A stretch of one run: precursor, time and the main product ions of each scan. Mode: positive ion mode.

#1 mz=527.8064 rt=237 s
-----
(195.1149,70)
(256.0070,53)
(273.0965,83)
(308.1844,71)
(329.1962,56)
(345.9405,66)
(348.2672,73)
(363.9588,89)
(365.0426,100)
(370.4498,61)
(395.4852,60)
(409.2007,74)
(431.0726,61)
(439.0119,86)
(440.2010,62)
(442.9946,67)
(444.7997,56)
(445.0810,55)
(445.2027,72)
(464.1092,61)
(481.2590,51)
(524.2984,59)
-----

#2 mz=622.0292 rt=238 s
-----
(234.9774,17)
(278.0089,9)
(313.9656,10)
(329.2081,15)
(331.9531,12)
(372.0021,14)
(413.1465,13)
(427.0881,16)
(437.9034,11)
(443.1485,18)
(444.9443,9)
(461.8898,13)
(475.9907,10)
(485.2229,10)
(488.6594,12)
(504.8809,11)
(513.9739,11)
(531.2868,13)
(540.0049,22)
(558.0035,10)
(574.6671,12)
(622.0271,100)
-----

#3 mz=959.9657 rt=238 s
-----
(222.1317,16)
(360.1818,12)
(479.4877,13)
(481.1158,13)
(572.9802,9)
(617.9147,15)
(678.3217,10)
(696.7523,9)
(710.5524,14)
(713.0140,16)
(722.9568,18)
(756.7792,9)
(762.9048,12)
(767.0070,9)
(803.1128,15)
(848.7213,10)
(873.1930,14)
(902.1152,12)
(903.0316,15)
(905.2404,9)
(921.9971,10)
(957.9884,100)
-----

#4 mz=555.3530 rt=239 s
-----
(188.1034,48)
(221.1465,33)
(237.1325,35)
(315.9464,28)
(321.1275,29)
(324.2037,35)
(331.1706,29)
(349.1736,40)
(353.2198,59)
(357.2362,37)
(364.0064,31)
(374.9146,30)
(381.0229,33)
(382.8819,37)
(388.9015,43)
(389.9127,36)
(390.8954,100)
(406.9050,48)
(408.9068,36)
(417.1108,43)
(435.2229,53)
(545.4492,29)
-----

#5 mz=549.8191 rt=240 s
-----
(243.1154,78)
(261.9299,61)
(283.1669,60)
(284.9334,62)
(287.1522,70)
(306.0958,59)
(309.1949,68)
(312.2005,75)
(315.1181,81)
(331.1680,69)
(341.0029,79)
(345.0960,68)
(368.9759,72)
(380.9559,100)
(404.4749,65)
(418.9159,61)
(422.8384,61)
(433.4862,99)
(479.2640,63)
(480.9763,88)
(503.3000,58)
(530.3353,62)
-----

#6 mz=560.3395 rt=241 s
-----
(169.1135,74)
(199.1203,66)
(221.1369,74)
(248.9350,59)
(278.8438,67)
(309.1822,61)
(317.9975,45)
(332.0613,57)
(345.8710,78)
(350.8766,46)
(362.9291,70)
(363.0345,48)
(373.0070,57)
(379.0132,68)
(379.2389,48)
(391.0914,51)
(409.0223,61)
(410.8690,48)
(463.0461,83)
(516.2363,68)
(517.0004,56)
(547.1677,100)
-----

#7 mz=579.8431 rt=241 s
-----
(177.1070,100)
(188.1023,34)
(221.1397,48)
(254.9361,28)
(259.1119,29)
(331.1712,42)
(354.2197,29)
(368.9680,28)
(379.1591,35)
(392.2314,27)
(397.4717,29)
(400.9688,40)
(438.2548,35)
(451.1960,28)
(481.2659,27)
(521.2305,29)
(523.2722,64)
(524.2795,30)
(558.8035,28)
(567.3038,39)
-----

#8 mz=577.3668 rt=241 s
-----
(166.0962,18)
(168.1086,33)
(175.1005,20)
(177.1151,100)
(188.1031,27)
(205.1431,27)
(218.0971,26)
(222.1470,32)
(223.1551,26)
(275.0438,20)
(282.1987,18)
(305.1446,18)
(310.1871,22)
(371.0236,18)
(435.2176,23)
(438.2321,18)
(463.2530,35)
(464.9087,22)
(497.0134,24)
(544.2280,19)
(557.7886,27)
(569.3292,45)
-----

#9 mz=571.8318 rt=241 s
-----
(177.1101,100)
(201.1160,100)
(233.1275,47)
(247.1456,59)
(309.1856,43)
(348.1714,43)
(372.2379,45)
(385.9474,58)
(388.2575,51)
(391.2058,51)
(408.1023,52)
(435.0112,50)
(474.8881,49)
(480.2574,65)
(485.2734,46)
(502.9003,44)
(507.2737,79)
(531.0620,51)
(553.3102,45)
(557.3237,59)
(569.2976,49)
(569.3687,44)
-----

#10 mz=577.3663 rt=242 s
-----
(177.1133,91)
(198.0320,75)
(199.0939,68)
(199.1262,79)
(227.1247,79)
(240.1162,100)
(304.1310,79)
(306.9192,71)
(311.8939,75)
(326.2162,100)
(327.1954,90)
(368.0937,97)
(371.9972,79)
(377.0044,77)
(395.9387,95)
(397.2362,84)
(409.1727,90)
(427.9984,83)
(436.7627,75)
(441.2542,92)
(495.0509,77)
(497.3537,72)
-----

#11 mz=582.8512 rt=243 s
-----
(188.1093,71)
(200.9624,37)
(265.1695,94)
(279.0374,40)
(339.0756,53)
(364.8501,42)
(364.9424,50)
(412.1369,58)
(416.1998,40)
(429.9365,47)
(458.2033,58)
(480.9825,43)
(506.7515,61)
(506.8629,40)
(518.1181,44)
(525.2760,36)
(529.0292,49)
(544.5126,44)
(575.1687,62)
(579.4828,81)
(579.8192,100)
(580.3120,41)
-----

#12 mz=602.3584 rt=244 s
-----
(179.1295,49)
(188.1132,58)
(221.1395,100)
(261.1320,48)
(285.9663,42)
(289.9019,55)
(298.1762,75)
(363.1970,52)
(391.1917,78)
(392.0387,52)
(408.7921,42)
(435.2223,61)
(437.2582,77)
(444.6936,66)
(457.0380,48)
(467.9703,49)
(481.2558,56)
(504.3060,46)
(526.7821,46)
(595.3511,48)
-----

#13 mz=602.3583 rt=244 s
-----
(188.1040,46)
(208.9314,36)
(221.1355,100)
(232.1283,33)
(243.1222,42)
(265.1643,30)
(275.1458,33)
(283.1716,27)
(293.1398,32)
(309.1947,29)
(332.1819,29)
(346.1094,35)
(362.9877,29)
(391.1910,37)
(394.3213,28)
(437.0715,36)
(443.1799,28)
(452.9435,37)
(470.3969,27)
(522.3185,29)
(525.2624,32)
(525.2927,36)
-----

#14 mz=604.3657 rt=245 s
-----
(177.1082,40)
(182.9992,31)
(189.0391,54)
(303.0944,36)
(305.9533,50)
(332.1730,33)
(334.9308,29)
(371.2467,31)
(377.1565,43)
(395.2718,54)
(416.6910,37)
(420.9522,35)
(433.1615,30)
(437.8054,61)
(464.0418,40)
(484.2538,37)
(489.8808,35)
(490.3012,46)
(509.8590,35)
(539.8857,100)
(601.3381,77)
(601.8130,72)
-----

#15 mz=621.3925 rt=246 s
-----
(177.1111,55)
(240.1529,86)
(243.1483,88)
(263.1454,77)
(309.2003,60)
(316.8407,57)
(344.8926,51)
(383.9679,64)
(403.8894,100)
(415.9279,69)
(419.2372,63)
(420.0736,63)
(432.9550,63)
(473.0521,50)
(478.9649,57)
(493.0074,66)
(505.1217,59)
(505.1856,55)
(526.9661,52)
(530.3377,54)
(569.3163,94)
(591.3659,50)
-----

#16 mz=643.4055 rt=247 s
-----
(177.1095,55)
(199.0961,20)
(221.1423,100)
(232.1257,33)
(242.1420,24)
(245.1371,19)
(281.1582,20)
(309.1932,35)
(316.8356,19)
(331.1884,26)
(337.9392,20)
(352.2051,25)
(375.1908,21)
(393.2252,19)
(397.2433,32)
(410.6688,20)
(414.9391,20)
(435.2225,20)
(472.8615,20)
(512.9421,19)
(585.1335,21)
(605.0802,22)
-----

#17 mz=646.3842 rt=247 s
-----
(177.1109,100)
(178.1140,61)
(188.1077,79)
(199.0713,51)
(199.1005,69)
(199.1223,65)
(210.1100,62)
(221.1389,84)
(287.1403,57)
(309.1842,64)
(337.1980,52)
(351.1890,51)
(353.9077,56)
(371.2337,55)
(375.1969,52)
(396.9536,59)
(399.9769,59)
(463.2585,51)
(507.2786,56)
(523.2690,60)
(546.3486,65)
(567.1046,51)
-----

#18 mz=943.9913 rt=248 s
-----
(258.1339,4)
(368.9694,4)
(406.9744,5)
(424.4772,7)
(425.4843,6)
(433.5000,5)
(437.1489,4)
(442.4856,4)
(469.3410,4)
(499.0049,5)
(507.4929,4)
(599.0458,4)
(653.3699,5)
(658.0461,4)
(668.9562,5)
(741.9019,3)
(758.9541,4)
(789.9885,3)
(820.8784,4)
(823.7148,5)
(903.0367,5)
(943.9971,100)
-----

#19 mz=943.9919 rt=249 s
-----
(277.0597,4)
(336.7123,6)
(392.8064,6)
(392.9593,6)
(395.4803,9)
(424.9691,8)
(442.4726,13)
(543.8186,5)
(586.6906,5)
(652.9923,5)
(657.9673,9)
(666.8873,6)
(671.1809,6)
(683.5395,5)
(702.8793,4)
(725.8022,5)
(815.2211,6)
(840.0872,4)
(862.8123,4)
(901.9938,4)
(902.0456,4)
(943.9925,100)
-----

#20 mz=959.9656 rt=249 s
-----
(251.1771,13)
(263.1303,16)
(313.2825,17)
(326.9539,12)
(364.2137,14)
(447.8810,16)
(480.9356,13)
(482.3967,18)
(513.9525,15)
(518.8966,23)
(635.3209,12)
(658.8228,11)
(684.4571,14)
(726.0251,17)
(770.0068,10)
(776.0396,15)
(805.0340,21)
(807.2568,13)
(825.9751,13)
(901.9955,17)
(915.1735,11)
(957.9969,100)
-----

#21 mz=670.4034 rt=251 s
-----
(201.1063,54)
(221.1386,36)
(243.0910,39)
(287.1489,52)
(303.1394,43)
(311.8631,62)
(362.9663,42)
(391.7987,44)
(439.0405,49)
(444.8378,48)
(455.0712,43)
(469.7899,36)
(487.0245,35)
(567.2832,61)
(611.9604,35)
(616.9388,68)
(617.8668,50)
(635.0060,45)
(652.0098,38)
(667.3646,62)
(667.4013,100)
(668.3555,38)
-----

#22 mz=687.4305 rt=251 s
-----
(166.0892,79)
(177.1119,75)
(188.1031,67)
(199.1229,52)
(221.1490,58)
(223.1503,47)
(267.1841,54)
(276.1636,90)
(353.2261,77)
(395.2324,50)
(421.2316,63)
(458.0581,61)
(474.2887,60)
(476.8786,53)
(480.0763,49)
(525.2920,86)
(527.0049,62)
(536.8305,100)
(560.2938,70)
(583.0440,51)
(651.7882,53)
(662.4245,75)
-----

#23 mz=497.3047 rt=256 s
-----
(177.1084,57)
(218.0828,64)
(233.0749,99)
(279.0811,63)
(329.1677,64)
(353.0906,66)
(375.1932,74)
(391.1816,62)
(395.4839,100)
(427.2252,63)
(437.2324,63)
(439.2508,71)
(450.2234,60)
(454.1271,59)
-----

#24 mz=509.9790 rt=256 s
-----
(166.0877,66)
(284.1499,70)
(358.1647,64)
(386.9816,100)
(424.4911,66)
(435.2140,73)
(437.1280,69)
(438.1234,70)
(442.4925,68)
(446.2247,72)
-----

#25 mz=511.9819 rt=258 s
-----
(273.0896,62)
(282.7815,39)
(283.1695,42)
(320.0498,44)
(330.9829,70)
(344.9991,39)
(368.9685,64)
(386.9731,51)
(395.4824,79)
(398.0300,61)
(404.9944,41)
(421.9968,43)
(423.1677,40)
(424.4953,39)
(433.9459,77)
(440.9665,41)
(442.4792,73)
(451.4808,100)
(451.9855,40)
-----

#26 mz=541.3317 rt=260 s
-----
(188.1065,100)
(203.1269,53)
(221.1389,64)
(270.1391,40)
(297.0952,41)
(309.1302,46)
(309.1888,42)
(327.2039,77)
(349.1828,53)
(372.2204,56)
(372.7193,46)
(373.9792,47)
(393.2116,66)
(405.2061,60)
(465.2014,44)
(481.2574,40)
(486.7870,41)
(498.4839,45)
(507.2818,42)
-----

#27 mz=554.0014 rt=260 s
-----
(212.1332,68)
(221.1391,73)
(254.1394,52)
(331.1747,76)
(373.2039,57)
(391.1857,99)
(437.2277,56)
(512.2623,83)
(523.2786,62)
(525.2890,100)
(540.9580,62)
(552.3109,79)
-----

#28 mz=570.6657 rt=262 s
-----
(166.0915,62)
(177.1165,95)
(188.1000,64)
(221.1374,72)
(233.0875,52)
(309.9581,50)
(331.1689,59)
(347.1677,72)
(392.9879,61)
(412.8077,60)
(437.2343,53)
(467.0972,52)
(481.2599,100)
(525.2916,81)
(531.2463,50)
-----

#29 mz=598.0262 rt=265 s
-----
(177.1084,52)
(188.1029,100)
(204.0721,23)
(210.1495,22)
(220.7769,23)
(221.1413,24)
(261.0854,25)
(265.1700,26)
(309.1906,23)
(446.9872,26)
(477.8803,23)
(481.2596,27)
(548.3030,26)
(569.3077,30)
-----

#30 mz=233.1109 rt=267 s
-----
(216.1697,4)
(233.1111,100)
-----

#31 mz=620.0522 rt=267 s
-----
(177.1153,100)
(219.1234,46)
(220.1082,48)
(229.1133,34)
(350.1752,63)
(358.9725,43)
(370.2464,45)
(433.1109,37)
(445.4189,36)
(448.8266,45)
(455.9804,35)
(456.1129,36)
(477.1512,37)
(481.2675,37)
(483.5763,52)
(489.7596,59)
(534.7803,67)
(540.0048,52)
(545.9902,44)
(577.2275,42)
(580.2206,52)
(581.7837,54)
-----

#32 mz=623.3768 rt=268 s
-----
(177.1155,87)
(221.1402,62)
(236.8182,66)
(267.1735,52)
(291.0187,49)
(325.8452,51)
(336.9240,63)
(359.0512,100)
(425.3186,59)
(436.3856,52)
(439.1475,59)
(465.2589,63)
(471.0386,48)
(500.7787,79)
(513.2577,55)
(517.0762,66)
(519.0264,55)
(532.7903,52)
(532.9644,61)
(550.9523,51)
(563.1016,62)
(608.3654,65)
-----

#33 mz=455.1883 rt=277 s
-----
(190.8252,3)
(242.8279,3)
(243.9712,3)
(252.0830,3)
(276.8700,4)
(278.8941,3)
(285.1823,2)
(304.9986,4)
(307.0555,3)
(315.1672,3)
(329.1444,2)
(342.8983,3)
(367.0419,3)
(376.2099,3)
(394.8816,3)
(409.1532,2)
(409.2571,4)
(435.1338,3)
(436.9778,4)
(437.1759,3)
(438.1873,4)
(455.1871,100)
-----

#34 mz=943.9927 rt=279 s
-----
(209.1251,5)
(342.9683,5)
(361.0891,6)
(392.0053,5)
(428.2036,4)
(434.9756,4)
(480.4831,6)
(509.8597,5)
(510.9425,4)
(583.9254,4)
(657.9750,5)
(674.7727,4)
(698.0997,6)
(731.3159,6)
(734.9741,5)
(749.3726,6)
(754.8753,5)
(790.0004,5)
(813.4373,5)
(897.0076,6)
(901.9980,11)
(943.9908,100)
-----

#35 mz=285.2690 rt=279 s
-----
(184.1677,4)
(212.9726,4)
(225.2305,17)
(226.2174,100)
(227.2234,11)
(228.2205,6)
(268.2432,9)
-----

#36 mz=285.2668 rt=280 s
-----
(164.0654,10)
(167.9924,7)
(215.0552,7)
(224.0346,6)
(225.2321,20)
(226.2180,100)
(227.2314,9)
(229.0811,5)
(243.0474,4)
(268.2426,22)
(269.1239,8)
(269.2363,7)
-----

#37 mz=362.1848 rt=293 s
-----
(167.0120,13)
(185.0130,44)
(187.0129,11)
(189.0007,9)
(198.0708,12)
(203.0240,71)
(207.0786,12)
(221.0342,100)
(222.0317,22)
(245.1493,9)
(248.1168,58)
(251.1248,24)
(252.1317,17)
(254.2159,10)
(257.1238,21)
(267.0870,41)
(285.0636,32)
(285.0985,91)
(286.1076,20)
(303.1076,27)
(321.0776,15)
(351.1490,14)
-----

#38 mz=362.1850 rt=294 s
-----
(179.9929,11)
(185.0116,34)
(198.0704,14)
(203.0169,22)
(222.0407,15)
(233.9642,8)
(248.1147,11)
(249.1137,17)
(251.9729,14)
(257.1213,12)
(267.0962,9)
(281.0470,13)
(285.1007,100)
(286.1012,10)
(286.2276,10)
(289.0962,14)
(292.1244,10)
(301.0537,14)
(303.0630,8)
(323.0545,9)
(327.1829,10)
(360.2028,9)
-----

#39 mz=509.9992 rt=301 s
-----
(175.0820,46)
(176.0862,35)
(213.8443,36)
(331.1704,67)
(339.0887,33)
(339.9750,32)
(349.1802,53)
(355.1472,32)
(359.1867,39)
(395.4810,83)
(424.4776,34)
(433.9771,40)
(442.4837,100)
(453.9607,43)
(463.2646,50)
(464.2604,36)
(469.2474,47)
(480.4874,38)
(481.2634,43)
(498.4954,59)
-----

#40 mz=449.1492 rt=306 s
-----
(207.0443,3)
(257.0534,3)
(285.1169,3)
(337.0227,100)
(338.0246,15)
(393.0850,38)
(394.1104,3)
-----

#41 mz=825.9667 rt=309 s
-----
(187.0940,12)
(208.9220,9)
(236.0127,9)
(303.0998,14)
(332.9122,13)
(376.7103,9)
(396.0233,10)
(461.0898,10)
(476.9893,10)
(481.7939,8)
(493.8155,8)
(495.4814,8)
(524.0734,9)
(548.2609,8)
(548.7748,10)
(550.7498,10)
(564.4960,11)
(615.5879,12)
(693.9855,11)
(707.0782,9)
(822.0140,10)
(825.9729,100)
-----

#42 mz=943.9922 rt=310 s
-----
(201.1639,9)
(287.0764,6)
(326.8358,7)
(411.0076,7)
(424.4713,6)
(438.1714,7)
(455.8669,11)
(465.1775,7)
(498.4819,6)
(509.1804,6)
(515.2648,6)
(516.6968,5)
(525.8393,9)
(530.9017,7)
(561.1063,9)
(648.6678,6)
(687.1095,10)
(710.0912,5)
(724.9729,7)
(878.3928,5)
(902.0114,11)
(943.9938,100)
-----

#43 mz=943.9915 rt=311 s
-----
(251.1231,10)
(312.1567,7)
(405.4622,10)
(424.4777,12)
(425.1522,8)
(441.3659,7)
(445.1023,7)
(449.0866,11)
(451.5063,6)
(480.5067,7)
(503.2267,6)
(506.6190,8)
(639.3844,8)
(672.9342,6)
(694.7327,6)
(719.1533,9)
(726.5469,9)
(757.9915,7)
(769.9941,6)
(773.9407,6)
(797.0441,7)
(943.9941,100)
-----

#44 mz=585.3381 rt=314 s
-----
(202.1061,37)
(216.1238,16)
(219.0222,5)
(244.0832,8)
(253.1279,7)
(295.0152,6)
(324.2139,27)
(325.2214,6)
(326.2025,8)
(332.9306,6)
(339.9772,6)
(371.2178,100)
(372.2228,9)
(397.2345,17)
(452.8832,5)
(476.3010,9)
(486.8679,7)
(540.2460,6)
(556.2165,6)
(564.2751,6)
(580.3294,5)
(585.3326,17)
-----

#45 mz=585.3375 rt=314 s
-----
(203.1119,12)
(216.1251,97)
(217.1271,10)
(218.1244,7)
(237.0388,8)
(257.0925,7)
(306.2467,9)
(324.2162,39)
(331.1930,11)
(351.1945,7)
(351.2281,7)
(362.1279,8)
(371.2178,100)
(371.2717,7)
(372.2163,29)
(373.2215,9)
(397.2339,13)
(416.2392,12)
(511.1449,7)
(542.6149,8)
(582.8321,7)
(585.3352,25)
-----

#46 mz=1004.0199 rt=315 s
-----
(185.0498,16)
(187.1233,18)
(251.1202,12)
(319.0867,12)
(326.9947,14)
(337.1180,12)
(425.1600,19)
(464.8763,13)
(520.8357,16)
(528.5278,16)
(552.1639,14)
(560.8434,13)
(679.0848,12)
(702.9315,12)
(780.4269,13)
(792.6859,14)
(805.2524,12)
(806.9773,12)
(861.9478,13)
(922.1239,12)
(943.9912,100)
(945.0003,19)
-----

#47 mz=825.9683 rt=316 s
-----
(255.0038,12)
(271.0825,14)
(276.0588,12)
(297.9517,14)
(304.9845,11)
(396.1747,11)
(408.0738,18)
(488.7864,18)
(510.4006,17)
(540.8680,12)
(563.8387,12)
(581.9252,17)
(593.0165,12)
(597.0574,12)
(613.3198,11)
(634.2278,14)
(641.3456,12)
(689.9816,12)
(770.2960,20)
(791.6938,16)
(822.0233,35)
(825.9653,100)
-----

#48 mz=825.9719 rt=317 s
-----
(233.0878,8)
(251.1574,8)
(285.1084,6)
(344.1738,11)
(345.1053,8)
(421.0717,10)
(440.0555,7)
(489.0089,10)
(552.1271,6)
(554.9099,6)
(555.1742,8)
(595.0115,7)
(605.0276,7)
(610.7021,12)
(649.0698,7)
(679.0736,6)
(696.9519,9)
(706.8427,8)
(729.9355,11)
(753.7944,8)
(822.0656,8)
(825.9670,100)
-----

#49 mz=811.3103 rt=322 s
-----
(216.0386,6)
(220.9970,5)
(257.0977,8)
(266.9680,7)
(333.1711,9)
(409.1537,17)
(420.2097,6)
(425.0721,8)
(425.1369,100)
(426.1001,6)
(426.1390,33)
(427.1404,6)
(448.0517,7)
(453.0235,7)
(469.0530,6)
(585.8947,7)
(586.9151,7)
(624.8828,7)
(626.7947,7)
(635.0837,6)
(657.0323,6)
(775.4160,9)
-----

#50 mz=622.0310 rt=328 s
-----
(194.0039,15)
(251.0757,9)
(268.0914,10)
(275.1993,13)
(299.8223,19)
(322.1353,11)
(327.0459,14)
(337.2103,10)
(341.2339,13)
(370.9081,16)
(392.9701,11)
(393.9714,13)
(409.3313,12)
(413.9942,10)
(418.9966,12)
(421.2343,10)
(464.2453,10)
(475.9997,10)
(507.0899,10)
(540.0051,45)
(540.4121,11)
(622.0279,100)
-----

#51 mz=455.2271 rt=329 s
-----
(190.8506,12)
(213.0075,6)
(223.0599,9)
(227.1376,9)
(245.0685,7)
(254.0317,9)
(285.1105,7)
(289.0761,6)
(290.8999,9)
(299.1246,9)
(302.0115,8)
(309.1150,8)
(322.9464,7)
(327.0613,15)
(330.1585,4)
(331.1124,6)
(344.1168,4)
(349.1349,6)
(368.9238,10)
(381.0948,6)
(410.2147,8)
(455.2234,100)
-----

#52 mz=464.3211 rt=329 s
-----
(210.1231,7)
(211.2076,10)
(228.1105,9)
(228.2337,27)
(246.1174,8)
(251.1288,25)
(266.2466,8)
(280.1952,9)
(294.2377,35)
(297.0360,8)
(306.2061,11)
(306.2423,100)
(307.2455,25)
(321.2081,8)
(354.2608,14)
(355.2652,15)
(360.9883,10)
(368.9160,11)
(385.1524,9)
(388.9401,8)
(405.2163,10)
(408.2271,10)
-----

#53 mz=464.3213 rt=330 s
-----
(193.1914,16)
(222.9944,12)
(228.2400,21)
(236.9296,15)
(294.2392,25)
(294.8288,11)
(295.2560,12)
(296.0381,13)
(298.1250,28)
(306.2415,100)
(307.2430,19)
(318.0758,17)
(320.1505,14)
(335.0023,12)
(336.2581,13)
(354.2650,16)
(362.2677,12)
(409.0937,14)
(420.0982,15)
(424.1407,11)
(437.1667,13)
(439.2416,18)
-----

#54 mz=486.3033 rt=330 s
-----
(165.0294,10)
(197.0496,10)
(219.1764,6)
(237.1135,7)
(255.1404,11)
(258.0914,8)
(260.9564,7)
(261.9014,6)
(263.0593,6)
(293.0768,7)
(302.9462,6)
(329.0383,15)
(331.2567,5)
(357.1640,5)
(386.0374,6)
(387.9389,4)
(394.2638,7)
(423.1510,6)
(466.2972,5)
(469.1462,6)
(486.3022,100)
-----

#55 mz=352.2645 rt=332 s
-----
(178.0793,9)
(184.0698,12)
(214.1241,8)
(215.1242,8)
(244.0759,13)
(245.1052,8)
(246.9460,3)
(254.0342,12)
(254.1402,8)
(269.1848,7)
(270.1860,100)
(271.1913,33)
(285.0981,7)
(295.1508,9)
(298.9231,5)
(332.2247,7)
(332.2500,9)
-----

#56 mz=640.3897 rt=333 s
-----
(308.2577,100)
(309.2619,16)
(320.2598,20)
(321.2672,3)
(350.2740,5)
(368.2790,32)
(369.2856,6)
(386.2905,63)
(387.2899,12)
(548.3376,9)
-----

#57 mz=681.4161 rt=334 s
-----
(186.0768,22)
(204.0876,100)
(205.0857,14)
(283.1942,17)
(308.2547,26)
(309.2635,12)
(316.0057,19)
(319.1625,13)
(332.2766,13)
(350.2669,18)
(359.1850,14)
(386.2952,57)
(477.3004,13)
(523.4727,16)
(524.4745,22)
(549.0591,12)
(560.2403,15)
(566.1979,24)
(571.3623,11)
(605.1531,13)
(670.9789,12)
(678.8735,12)
-----

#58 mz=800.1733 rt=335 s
-----
(263.1832,6)
(279.0334,5)
(294.1525,16)
(308.2479,5)
(339.6724,100)
(340.1726,52)
(340.6714,16)
(451.0798,5)
(474.3018,5)
(512.7117,5)
(529.3266,5)
(638.1497,5)
(646.8459,5)
(662.3646,9)
(663.3896,7)
(673.0045,6)
(678.3475,7)
(691.3568,5)
(726.3150,5)
(739.4680,5)
(741.3527,6)
(789.4205,5)
-----

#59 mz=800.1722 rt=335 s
-----
(225.1318,13)
(308.2638,11)
(339.6704,100)
(340.1769,25)
(406.2844,12)
(504.9905,9)
(534.8759,10)
(545.9691,10)
(579.0724,10)
(580.5350,10)
(608.4964,12)
(622.6304,10)
(668.2531,9)
(669.0377,14)
(676.9729,14)
(678.7363,9)
(679.3370,13)
(739.0392,11)
(761.0367,18)
(783.4080,10)
(786.0492,10)
(797.3071,10)
-----

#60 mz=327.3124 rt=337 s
-----
(182.0882,13)
(203.0784,10)
(204.9495,14)
(215.2528,8)
(245.1428,8)
(251.0830,9)
(267.1599,16)
(267.2861,16)
(268.2619,100)
(268.9186,8)
(269.2776,13)
(285.2878,23)
(310.2916,27)
-----

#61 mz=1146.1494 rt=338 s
-----
(222.9767,7)
(225.1424,20)
(380.8180,4)
(525.5041,5)
(653.2634,4)
(781.9164,4)
(798.6902,4)
(801.5697,5)
(822.8546,5)
(842.9146,6)
(884.4878,4)
(897.1749,4)
(943.5791,5)
(943.9895,100)
(945.0062,20)
(945.9859,5)
(977.1688,6)
(985.3455,5)
(995.9802,5)
(1010.8486,5)
(1042.0135,5)
(1056.0718,5)
-----

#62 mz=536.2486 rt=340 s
-----
(172.1095,8)
(182.0338,11)
(188.1402,12)
(214.1586,64)
(215.1722,9)
(233.1112,10)
(257.0234,8)
(267.0917,10)
(282.9440,10)
(285.0078,11)
(286.0217,13)
(296.1603,34)
(308.2113,9)
(328.9630,8)
(356.1930,13)
(416.2011,46)
(417.2094,18)
(437.3443,8)
(476.2243,100)
(477.2251,33)
(505.1513,9)
(536.2524,74)
-----

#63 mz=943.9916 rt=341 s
-----
(235.0790,12)
(265.0818,11)
(270.8946,8)
(283.2051,10)
(296.9842,7)
(334.9674,8)
(361.2033,8)
(392.0061,8)
(442.4773,9)
(478.9573,11)
(559.1914,7)
(561.3221,11)
(562.9496,8)
(564.9915,8)
(588.7258,9)
(606.0577,7)
(651.0312,10)
(724.7279,8)
(769.9689,8)
(806.4624,10)
(834.6917,10)
(943.9946,100)
-----

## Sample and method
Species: Trachymyrmex septentrionalis fungus garden
MS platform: maXis
Material: fungus garden
Method: C18 reversed phase, ESI, maXis Q-TOF
Extract: dichloromethane/methanol
Title: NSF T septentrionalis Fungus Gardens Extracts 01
